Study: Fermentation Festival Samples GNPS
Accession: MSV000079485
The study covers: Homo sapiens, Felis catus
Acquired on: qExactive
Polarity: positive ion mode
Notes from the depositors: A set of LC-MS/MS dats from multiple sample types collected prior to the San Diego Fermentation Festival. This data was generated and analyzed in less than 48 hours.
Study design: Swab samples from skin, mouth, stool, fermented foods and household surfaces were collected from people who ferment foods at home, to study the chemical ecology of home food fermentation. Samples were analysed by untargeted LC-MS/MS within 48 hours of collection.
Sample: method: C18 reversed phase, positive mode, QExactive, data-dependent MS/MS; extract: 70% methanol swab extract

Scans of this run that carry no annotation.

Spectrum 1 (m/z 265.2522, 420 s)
107.086 257
109.101 497
111.081 101
111.117 288
121.101 562
123.117 204
135.117 607
137.132 131
149.132 412
163.148 234
177.164 161
191.179 110
247.242 667
265.252 999

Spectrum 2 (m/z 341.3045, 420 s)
103.076 77
109.101 331
111.117 119
117.091 29
121.101 40
123.117 150
125.096 14
125.132 16
135.116 14
137.133 66
149.132 25
267.267 36
285.278 130
341.305 999

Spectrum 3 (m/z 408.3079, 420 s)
108.042 127
122.058 115
136.073 211
150.089 271
164.104 240
178.120 311
192.136 161
206.152 285
221.174 88
248.161 92
250.177 999
321.209 165
339.220 386
408.309 127

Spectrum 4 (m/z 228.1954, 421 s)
109.101 999
111.080 58
119.086 279
121.101 69
123.081 75
123.117 141
133.101 369
137.096 163
147.116 222
149.132 83
151.148 210
175.148 936
193.158 292
211.169 148

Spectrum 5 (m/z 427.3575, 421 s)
107.086 425
109.101 799
121.101 576
123.117 442
135.117 441
147.117 417
149.132 433
165.091 398
191.179 470
203.179 484
217.195 409
391.334 440
409.348 775
427.356 999

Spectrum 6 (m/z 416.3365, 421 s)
109.101 152
111.117 29
113.060 41
115.076 82
123.117 85
125.060 999
137.132 49
143.070 703
151.148 21
221.226 20
239.236 160

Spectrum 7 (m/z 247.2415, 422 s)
107.086 318
109.101 274
121.101 645
123.117 144
124.087 271
135.117 616
137.132 93
149.132 505
151.148 81
163.148 358
177.164 276
191.179 170
205.194 80
247.242 999

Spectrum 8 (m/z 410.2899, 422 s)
105.034 117
149.060 966
227.200 999

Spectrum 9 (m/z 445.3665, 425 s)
107.086 761
109.102 688
111.117 450
119.086 374
121.102 469
135.117 657
145.101 414
147.117 483
149.133 438
159.117 464
173.096 421
269.189 758
409.345 999
427.357 851

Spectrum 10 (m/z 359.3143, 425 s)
103.076 52
109.101 999
111.117 337
123.117 489
125.133 50
137.132 199
151.148 97
184.073 89
249.256 42
267.267 67
285.278 180
341.304 957

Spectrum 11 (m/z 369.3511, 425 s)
107.086 243
109.101 534
119.086 207
123.117 285
133.101 214
135.117 527
147.117 999
149.132 271
161.132 790
175.148 420
189.163 207
215.179 202
243.211 234
369.351 969

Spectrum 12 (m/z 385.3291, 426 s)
107.086 314
109.101 654
111.081 145
111.117 423
121.101 999
123.117 440
135.117 897
137.132 170
149.132 433
163.148 240
177.163 139
275.273 724
293.283 770
367.320 902

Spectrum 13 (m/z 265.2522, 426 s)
107.086 206
109.101 477
111.117 209
121.101 573
123.117 220
135.117 576
137.132 105
149.132 404
151.148 117
163.148 251
177.164 135
191.179 111
247.242 620
265.252 999

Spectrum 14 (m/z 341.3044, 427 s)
103.076 39
107.086 26
109.101 248
111.117 80
117.091 31
121.101 16
123.117 93
131.106 13
137.132 50
149.132 13
151.148 28
267.268 14
285.279 125
341.304 999

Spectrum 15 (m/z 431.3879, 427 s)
109.101 145
133.101 126
135.117 122
145.101 102
147.117 129
159.117 325
161.132 120
173.132 125
187.148 127
201.163 116
213.163 142
255.210 112
395.366 508
413.377 999

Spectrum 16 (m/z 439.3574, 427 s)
109.101 447
119.086 433
121.101 427
123.117 334
133.101 240
135.117 241
147.116 248
159.117 292
173.132 313
175.148 262
191.179 242
235.169 300
421.346 392
439.362 999

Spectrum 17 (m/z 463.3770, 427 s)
107.086 611
109.101 765
121.101 661
123.117 519
135.117 542
145.101 494
147.117 737
149.132 584
159.117 499
191.106 606
341.320 599
343.336 529
427.357 999
445.368 490

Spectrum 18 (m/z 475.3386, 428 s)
109.102 59
143.106 29
173.117 25
195.099 999
251.046 178
307.109 444
363.172 376
434.309 51

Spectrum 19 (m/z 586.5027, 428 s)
109.101 281
111.117 62
123.117 210
137.133 62
149.059 252
151.148 62
207.211 138
225.221 141
262.253 312
263.236 388
280.263 999
294.242 138
298.274 146
312.253 216

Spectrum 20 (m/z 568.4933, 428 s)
109.102 346
111.117 110
123.117 159
135.117 50
137.132 129
151.148 84
207.211 158
225.221 153
262.253 317
263.237 346
280.263 999
294.243 124
298.274 113
312.253 157

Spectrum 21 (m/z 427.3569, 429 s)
109.101 839
111.081 451
121.101 444
123.117 442
133.101 581
135.117 388
137.132 328
177.164 613
185.132 350
203.179 324
287.236 418
391.335 613
409.346 999
427.361 677

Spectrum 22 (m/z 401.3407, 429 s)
109.101 207
121.101 94
123.117 73
135.117 74
149.133 55
157.101 100
159.117 53
161.132 53
175.112 86
191.180 97
229.159 59
365.320 283
383.329 611
401.342 999

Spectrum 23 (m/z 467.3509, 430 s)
109.101 408
119.086 179
121.101 211
123.117 172
151.111 344
173.132 194
175.148 742
187.148 999
189.164 274
199.148 172
201.164 683
269.226 557
407.330 227
467.349 979

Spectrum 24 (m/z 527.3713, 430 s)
109.101 353
121.101 146
123.117 218
151.112 656
161.132 153
175.148 753
187.148 999
189.163 262
199.148 132
201.163 619
215.179 163
269.226 544
407.332 172
486.361 170

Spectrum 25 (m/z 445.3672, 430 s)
107.086 532
109.101 730
111.117 337
121.101 467
133.101 393
135.117 403
145.101 461
147.117 410
149.132 383
159.116 437
269.190 699
287.200 521
409.346 999
427.356 888

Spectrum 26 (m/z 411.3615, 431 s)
109.101 508
113.000 250
121.101 401
123.117 242
133.101 278
135.117 287
145.101 323
157.101 344
159.117 485
161.132 244
173.132 255
253.194 261
393.352 999
411.366 900

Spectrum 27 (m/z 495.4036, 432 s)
109.101 503
111.081 363
121.102 140
125.096 159
133.102 267
147.117 270
149.133 285
161.132 122
165.127 567
183.174 134
259.206 153
277.216 999
295.227 436
477.333 155

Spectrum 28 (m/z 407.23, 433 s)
107.086 32
109.102 43
121.101 31
135.117 41
321.150 103
323.166 269
325.181 188
339.161 33
341.177 232
343.192 999
361.203 412

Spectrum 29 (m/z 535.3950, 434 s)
117.144 42
195.099 433
216.835 40
235.131 86
319.351 52
335.219 675
535.393 999

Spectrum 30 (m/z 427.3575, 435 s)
107.086 322
109.101 755
121.101 465
123.117 285
135.117 327
137.132 228
147.116 238
149.132 301
203.179 374
205.195 611
217.194 333
231.211 244
409.345 289
427.357 999

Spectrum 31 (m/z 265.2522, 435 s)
107.086 283
109.101 573
111.117 303
121.101 521
123.117 280
135.116 490
149.023 227
149.132 469
151.147 102
163.148 194
177.091 190
177.163 94
247.242 706
265.252 999

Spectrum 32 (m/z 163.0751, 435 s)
105.034 999
107.086 64
116.966 21
117.070 57
121.957 21
135.080 27
135.116 24
139.982 152
145.064 111
163.075 541

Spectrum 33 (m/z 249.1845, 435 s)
100.085 36
109.101 38
118.078 55
119.085 45
133.101 43
147.116 46
148.065 40
150.067 335
160.124 149
161.096 999
189.164 59
193.122 53
249.185 181

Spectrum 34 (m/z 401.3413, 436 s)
105.070 90
109.101 281
121.101 118
123.117 121
133.101 177
135.117 222
157.101 90
159.117 106
161.132 92
175.111 114
177.127 219
365.319 521
383.329 999
401.342 584

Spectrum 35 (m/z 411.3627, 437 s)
109.101 540
121.101 419
123.117 422
135.117 475
147.117 459
149.132 341
157.101 333
159.117 822
161.132 532
173.132 529
187.148 334
199.148 337
393.352 999
411.363 778

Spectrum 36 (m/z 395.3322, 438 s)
107.085 416
109.101 801
121.101 532
133.101 449
145.101 658
147.116 638
159.117 999
185.133 475
199.148 513
211.147 479
213.164 428
251.179 569
253.195 404
377.320 406

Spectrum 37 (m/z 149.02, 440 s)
105.034 446
121.028 153
121.039 23
121.101 22
131.049 31
149.023 999

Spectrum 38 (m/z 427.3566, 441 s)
109.101 228
121.101 175
123.117 157
133.101 118
135.117 140
145.101 146
147.117 143
149.132 108
159.116 139
161.132 121
381.351 228
391.336 139
409.346 518
427.357 999

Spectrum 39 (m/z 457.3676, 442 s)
109.101 120
123.117 138
137.132 331
175.148 161
221.153 130
243.210 413
298.256 249
301.216 279
303.230 106
393.352 107
411.362 430
421.346 135
439.357 999
457.368 104

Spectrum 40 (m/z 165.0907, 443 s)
105.033 23
105.070 20
107.085 25
109.101 97
119.086 99
122.073 21
124.087 37
137.059 29
137.096 273
147.044 28
147.080 27
147.117 24
148.087 48
165.091 999

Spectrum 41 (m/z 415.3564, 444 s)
107.086 272
109.101 407
111.081 353
119.086 446
123.117 238
133.101 220
135.117 238
137.096 230
147.117 370
171.117 272
289.252 286
379.335 798
397.346 999
415.357 883

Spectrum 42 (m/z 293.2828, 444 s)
105.070 45
107.086 373
109.101 284
111.117 61
121.101 292
123.117 147
135.117 999
149.132 327
151.111 150
163.148 412
177.164 166
191.179 51
275.272 57
293.284 153

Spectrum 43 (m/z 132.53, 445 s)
100.014 51
100.957 57
101.012 82
105.070 100
115.964 88
117.960 999
118.960 35
118.968 232

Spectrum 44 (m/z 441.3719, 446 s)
107.086 284
109.101 571
121.101 357
123.117 330
133.101 222
135.117 236
147.117 233
149.132 238
161.132 218
175.148 201
203.179 999
205.158 327
217.195 337
423.362 421

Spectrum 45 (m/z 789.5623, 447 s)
184.073 12
397.270 102
415.281 115
789.562 999

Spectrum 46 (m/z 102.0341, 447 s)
102.092 892
102.128 999

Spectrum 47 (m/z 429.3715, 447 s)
107.086 124
109.101 171
121.101 114
123.117 110
133.101 226
135.117 133
157.100 158
159.117 167
165.091 473
253.196 110
303.267 169
393.351 411
411.361 999
429.372 203

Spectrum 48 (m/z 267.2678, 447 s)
107.085 38
109.101 999
111.117 217
123.117 305
137.132 51
239.821 37

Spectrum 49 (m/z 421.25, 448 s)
109.101 51
133.101 42
283.205 39
313.251 31
327.268 161
335.166 109
337.182 288
339.197 212
353.177 28
355.192 231
357.208 999
375.219 362
393.312 63
403.334 54

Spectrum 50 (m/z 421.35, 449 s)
109.101 55
283.205 50
313.252 45
327.267 190
335.166 105
337.182 294
339.197 224
353.177 34
355.192 213
357.208 999
375.219 347
393.312 61
403.335 74
421.346 713

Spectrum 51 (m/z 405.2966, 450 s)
105.070 28
109.101 44
124.870 25
133.101 40
149.057 999
158.207 30
185.133 26
201.164 28
245.735 26
323.223 57
341.235 363
359.246 165
405.292 536

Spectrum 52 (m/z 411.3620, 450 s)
109.101 528
123.117 284
133.101 351
145.101 254
147.116 373
159.117 388
161.132 294
173.132 246
185.132 439
199.147 245
253.194 449
289.252 268
393.351 999
411.363 827

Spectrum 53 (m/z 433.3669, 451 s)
107.086 72
119.086 129
121.065 533
135.117 69
145.101 73
161.096 298
173.132 155
179.107 79
199.148 138
339.305 166
355.335 287
357.315 186
397.346 351
415.356 999

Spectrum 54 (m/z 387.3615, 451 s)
107.086 745
109.102 999
121.101 821
123.117 568
133.101 550
135.117 645
147.117 488
149.133 690
161.133 576
175.148 561
189.165 417
287.272 606
369.353 419
387.362 863

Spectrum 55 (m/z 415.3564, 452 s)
109.101 85
121.065 40
135.117 47
149.132 40
157.101 48
159.117 67
161.096 38
173.132 39
175.111 110
229.158 42
253.195 44
379.336 132
397.346 319
415.356 999

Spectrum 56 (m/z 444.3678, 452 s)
109.101 127
111.117 79
113.060 46
115.076 90
123.117 86
125.060 999
137.133 45
143.070 612
267.268 68

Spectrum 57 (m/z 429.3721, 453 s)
109.101 530
121.101 256
123.117 360
133.101 553
135.117 311
147.116 320
149.132 272
157.101 264
159.116 257
185.132 425
289.252 360
393.351 962
411.362 999
429.371 431

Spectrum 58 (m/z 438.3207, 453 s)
105.034 220
109.101 22
149.060 974
163.075 325
241.216 299
255.231 999

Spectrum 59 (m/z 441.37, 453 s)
107.086 420
109.101 671
121.101 481
123.117 281
135.117 448
149.132 420
163.148 455
177.164 429
191.179 362
203.179 543
205.158 325
217.195 292
405.351 294
423.363 999

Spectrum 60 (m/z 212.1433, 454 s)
120.081 239
181.101 209
182.069 37
212.143 999

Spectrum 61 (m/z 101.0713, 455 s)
101.061 216
101.071 999
101.079 428
101.108 46
101.116 33

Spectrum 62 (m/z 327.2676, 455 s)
107.086 618
109.102 999
119.086 362
121.101 935
123.117 340
133.101 569
135.117 331
163.112 271
175.148 495
201.163 295
205.158 475
241.195 353
309.257 305
327.268 768

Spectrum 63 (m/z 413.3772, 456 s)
109.101 214
133.101 230
145.101 272
147.117 315
159.117 893
161.132 466
173.132 374
177.127 205
187.148 222
199.148 235
213.164 293
255.210 305
395.367 999
413.378 217

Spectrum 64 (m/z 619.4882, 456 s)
303.228 10
321.239 354
339.252 15
601.480 250
619.488 999

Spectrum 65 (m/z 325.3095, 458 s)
107.086 600
109.101 671
111.081 594
115.076 495
121.101 664
123.117 490
125.096 643
135.117 924
139.112 765
149.132 999
153.127 750
163.148 842
167.143 433
177.163 587

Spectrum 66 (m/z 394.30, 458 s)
115.067 12
133.085 14
149.023 101
150.027 163
151.028 149
152.031 61
196.043 11
281.172 48
282.175 62
296.742 11
304.262 12
318.184 11
347.283 13
394.300 999

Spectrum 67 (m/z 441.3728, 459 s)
107.086 390
109.101 615
121.101 404
123.117 348
135.117 480
149.132 367
161.133 356
175.148 278
201.163 302
231.210 362
269.225 296
405.351 484
423.362 999
441.372 432

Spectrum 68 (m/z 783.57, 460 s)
301.140 129
393.296 999
413.266 590
677.986 21
783.574 96

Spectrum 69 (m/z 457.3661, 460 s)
107.086 107
109.101 445
121.102 266
123.117 202
133.101 120
135.116 297
177.163 196
203.180 100
231.210 101
311.272 119
405.352 199
423.361 363
439.358 120
457.363 999

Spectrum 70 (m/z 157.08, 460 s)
115.964 999
133.975 172
139.112 37
157.084 252

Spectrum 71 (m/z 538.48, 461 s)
123.116 44
181.109 45
223.064 151
225.042 173
248.236 292
249.221 249
254.248 60
262.254 51
266.247 999
280.263 230
282.278 239
283.282 228
284.258 140
299.062 212

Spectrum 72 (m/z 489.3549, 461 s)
105.034 76
118.979 40
123.117 41
128.944 46
130.160 45
130.171 42
149.060 999
150.063 493
234.116 165
235.131 726
307.263 89
308.266 406
450.343 57
484.056 49

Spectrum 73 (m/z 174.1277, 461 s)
107.973 23
118.066 35
132.081 173
145.088 34
146.096 581
149.840 23
174.127 999

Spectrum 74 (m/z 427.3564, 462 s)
107.086 73
109.101 105
111.117 32
119.086 39
135.116 31
145.101 33
155.085 92
159.117 31
161.131 37
173.096 89
269.189 43
391.336 30
409.345 168
427.357 999

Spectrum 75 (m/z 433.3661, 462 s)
109.101 182
111.117 98
151.075 999
177.089 328
189.127 105
191.106 436
192.110 103
205.122 240
207.137 239
221.153 113
233.153 202
261.184 243
321.028 268
415.357 341

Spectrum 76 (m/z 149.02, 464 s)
105.034 457
111.044 10
121.029 183
121.101 10
131.049 21
149.023 999

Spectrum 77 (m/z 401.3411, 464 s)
107.086 239
109.101 229
121.101 280
133.101 218
135.117 849
149.132 279
163.148 424
177.164 247
243.173 160
273.257 288
275.273 999
291.268 166
383.331 217
401.341 708

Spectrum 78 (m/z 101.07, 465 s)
101.061 181
101.071 999
101.079 333
101.108 22

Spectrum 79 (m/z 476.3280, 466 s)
235.051 57
291.114 295
347.176 999
403.239 128

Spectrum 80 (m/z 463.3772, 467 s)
109.065 74
109.101 64
123.080 143
125.060 72
127.075 734
139.075 999
151.075 69
167.070 75
177.091 208
301.287 72
319.299 219
347.330 401
417.373 351
445.365 249

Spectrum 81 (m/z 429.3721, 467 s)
109.101 55
133.101 31
135.117 35
147.116 33
157.101 35
159.117 61
163.111 32
175.111 94
229.158 30
253.194 37
271.205 30
393.351 116
411.361 216
429.372 999

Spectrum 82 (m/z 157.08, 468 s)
115.964 999
133.975 186
157.084 274

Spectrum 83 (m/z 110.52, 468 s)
102.956 999

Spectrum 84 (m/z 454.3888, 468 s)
154.123 58
155.106 94
180.138 33
196.133 104
264.268 29
282.278 26
301.140 22
406.367 147
413.265 68
418.367 109
436.378 999

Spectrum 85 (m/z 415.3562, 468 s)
107.086 418
109.101 441
121.101 308
123.117 313
133.101 320
145.101 286
147.116 279
159.117 315
175.112 455
229.157 369
243.173 266
257.189 299
379.335 396
397.345 999

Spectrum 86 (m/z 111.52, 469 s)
100.957 999
102.957 538
104.952 556
106.015 145
107.013 133

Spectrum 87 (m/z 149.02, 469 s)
105.034 368
107.086 11
121.029 145
121.101 13
121.966 15
131.049 15
149.023 999

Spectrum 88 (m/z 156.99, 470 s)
115.964 999
133.974 190

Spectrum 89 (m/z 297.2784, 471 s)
107.086 531
109.101 541
111.080 265
111.117 376
121.101 754
123.117 284
125.096 252
135.117 999
149.132 678
163.148 301
177.163 247
191.179 241
247.241 746
265.251 410

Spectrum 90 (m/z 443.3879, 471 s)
107.086 308
109.101 999
121.101 394
123.117 421
133.102 393
135.117 675
161.133 308
177.052 361
189.163 326
203.179 424
205.195 336
231.210 325
407.368 414
425.379 624

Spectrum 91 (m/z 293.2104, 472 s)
109.101 40
119.086 51
137.096 38
145.101 47
147.117 32
149.095 40
151.112 999
163.111 134
165.127 43
177.127 96
205.120 32
223.132 100
275.199 57
293.210 215
